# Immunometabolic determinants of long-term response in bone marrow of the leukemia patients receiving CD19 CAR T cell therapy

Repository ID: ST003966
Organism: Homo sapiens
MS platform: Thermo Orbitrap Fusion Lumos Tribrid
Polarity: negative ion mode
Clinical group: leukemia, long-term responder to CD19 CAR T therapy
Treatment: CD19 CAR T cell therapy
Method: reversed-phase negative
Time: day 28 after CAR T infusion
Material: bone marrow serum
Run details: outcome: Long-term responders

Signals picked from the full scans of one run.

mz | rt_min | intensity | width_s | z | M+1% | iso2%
146.923 | 10.23 | 1.0e6 | 83 | - | - | -
149.937 | 10.24 | 1.2e6 | 80 | - | - | -
339.254 | 10.24 | 7.2e5 | 6 | - | - | -
178.295 | 10.24 | 5.2e5 | 7 | - | - | -
951.491 | 10.24 | 4.2e5 | 49 | - | - | -
346.832 | 10.24 | 2.3e5 | 7 | - | - | -
103.931 | 10.24 | 2.2e5 | 11 | - | - | -
284.223 | 10.25 | 1.2e6 | 2 | - | - | -
192.929 | 10.25 | 1.2e6 | 91 | - | - | -
341.857 | 10.25 | 1.0e6 | 55 | - | - | -
340.859 | 10.25 | 7.9e5 | 48 | - | - | -
439.343 | 10.25 | 7.1e5 | 4 | - | - | -
391.840 | 10.25 | 5.9e5 | 50 | - | - | -
852.575 | 10.25 | 4.6e5 | 75 | 1 | 66 | -
880.606 | 10.25 | 3.7e5 | 65 | - | - | -
393.836 | 10.25 | 3.6e5 | 42 | - | - | -
553.031 | 10.25 | 2.6e5 | 8 | - | - | -
294.982 | 10.25 | 2.2e5 | 5 | - | - | -
857.609 | 10.26 | 6.1e5 | 64 | - | - | -
351.254 | 10.26 | 3.9e5 | 18 | - | - | -
607.022 | 10.26 | 3.8e5 | 16 | - | - | -
879.595 | 10.26 | 3.3e5 | 34 | - | - | -
581.044 | 10.26 | 3.0e5 | 8 | - | - | -
898.576 | 10.26 | 2.8e5 | 15 | - | - | -
307.019 | 10.26 | 2.8e5 | 24 | - | - | -
840.610 | 10.26 | 2.7e5 | 11 | - | - | -
617.025 | 10.26 | 2.6e5 | 29 | - | - | -
593.025 | 10.26 | 2.4e5 | 7 | - | - | -
412.987 | 10.26 | 2.3e5 | 14 | - | - | -
531.047 | 10.26 | 2.2e5 | 8 | - | - | -
409.030 | 10.27 | 2.3e5 | 6 | - | - | -
514.996 | 10.28 | 2.3e5 | 8 | - | - | -
1083.663 | 10.29 | 1.2e6 | 3 | 1 | 55 | -
713.262 | 10.29 | 1.2e6 | 6 | 1 | 57 | 23
712.262 | 10.29 | 1.1e6 | 6 | - | - | -
279.233 | 10.29 | 5.7e5 | 6 | - | - | -
667.255 | 10.29 | 5.2e5 | 6 | - | - | -
735.243 | 10.29 | 4.4e5 | 3 | - | - | -
734.244 | 10.29 | 2.6e5 | 2 | - | - | -
366.983 | 10.29 | 2.5e5 | 14 | - | - | -
257.004 | 10.29 | 2.4e5 | 16 | - | - | -
443.034 | 10.29 | 2.3e5 | 13 | - | - | -
554.302 | 10.30 | 1.4e6 | 5 | 1 | 35 | 31
526.315 | 10.30 | 1.2e6 | 7 | 1 | 29 | -
636.262 | 10.30 | 1.1e6 | 6 | 1 | 36 | -
619.021 | 10.31 | 2.9e5 | 11 | - | - | -
515.034 | 10.31 | 2.4e5 | 9 | - | - | -
435.312 | 10.32 | 6.0e5 | 5 | - | - | -
609.039 | 10.32 | 2.2e5 | 4 | - | - | -
525.056 | 10.32 | 2.2e5 | 9 | - | - | -
535.401 | 10.33 | 4.5e5 | 5 | - | - | -
465.286 | 10.34 | 7.8e5 | 3 | - | - | -
466.293 | 10.34 | 4.1e5 | 7 | - | - | -
571.021 | 10.34 | 2.8e5 | 32 | - | - | -
104.929 | 10.34 | 2.7e5 | 59 | - | - | -
573.037 | 10.34 | 2.5e5 | 18 | - | - | -
441.037 | 10.34 | 2.5e5 | 10 | - | - | -
345.834 | 10.36 | 2.8e5 | 11 | - | - | -
639.028 | 10.36 | 2.7e5 | 15 | - | - | -
448.987 | 10.36 | 2.2e5 | 4 | - | - | -
377.270 | 10.37 | 4.4e5 | 4 | - | - | -
554.326 | 10.37 | 4.3e5 | 4 | - | - | -
148.919 | 10.37 | 4.1e5 | 78 | - | - | -
363.026 | 10.38 | 2.7e5 | 21 | - | - | -
417.037 | 10.38 | 2.4e5 | 5 | - | - | -
129.936 | 10.38 | 2.4e5 | 6 | - | - | -
258.981 | 10.38 | 2.1e5 | 5 | - | - | -
239.093 | 10.39 | 1.4e6 | 3 | - | - | -
505.354 | 10.39 | 8.7e5 | 4 | - | - | -
319.264 | 10.39 | 6.8e5 | 2 | - | - | -
389.270 | 10.39 | 5.3e5 | 14 | - | - | -
293.179 | 10.40 | 5.0e5 | 27 | - | - | -
103.931 | 10.40 | 2.5e5 | 10 | - | - | -
154.993 | 10.40 | 2.4e5 | 3 | - | - | -
461.328 | 10.41 | 7.1e5 | 16 | - | - | -
372.143 | 10.41 | 3.2e5 | 13 | - | - | -
312.172 | 10.41 | 3.0e5 | 20 | - | - | -
571.371 | 10.41 | 2.6e5 | 5 | - | - | -
283.264 | 10.41 | 2.6e5 | 10 | - | - | -
346.832 | 10.41 | 2.3e5 | 4 | - | - | -
392.838 | 10.42 | 5.9e5 | 50 | - | - | -
537.416 | 10.43 | 1.2e6 | 2 | - | - | -
510.347 | 10.43 | 3.9e5 | 14 | - | - | -
641.296 | 10.43 | 2.5e5 | 5 | - | - | -
421.030 | 10.43 | 2.3e5 | 4 | - | - | -
173.003 | 10.43 | 2.2e5 | 7 | - | - | -
194.988 | 10.43 | 2.2e5 | 14 | - | - | -
436.284 | 10.44 | 1.3e6 | 4 | - | - | -
178.297 | 10.44 | 6.4e5 | 13 | - | - | -
425.328 | 10.44 | 3.5e5 | 13 | - | - | -
717.293 | 10.46 | 6.7e5 | 14 | 1 | 55 | -
567.008 | 10.46 | 3.1e5 | 7 | - | - | -
879.595 | 10.46 | 3.0e5 | 9 | - | - | -
395.033 | 10.46 | 2.5e5 | 2 | - | - | -
457.354 | 10.47 | 7.6e5 | 2 | - | - | -
640.293 | 10.47 | 5.6e5 | 14 | - | - | -
716.294 | 10.47 | 5.0e5 | 18 | - | - | -
558.333 | 10.48 | 8.0e5 | 16 | 1 | 30 | -
636.350 | 10.48 | 7.5e5 | 19 | - | - | -
581.045 | 10.48 | 2.7e5 | 10 | - | - | -
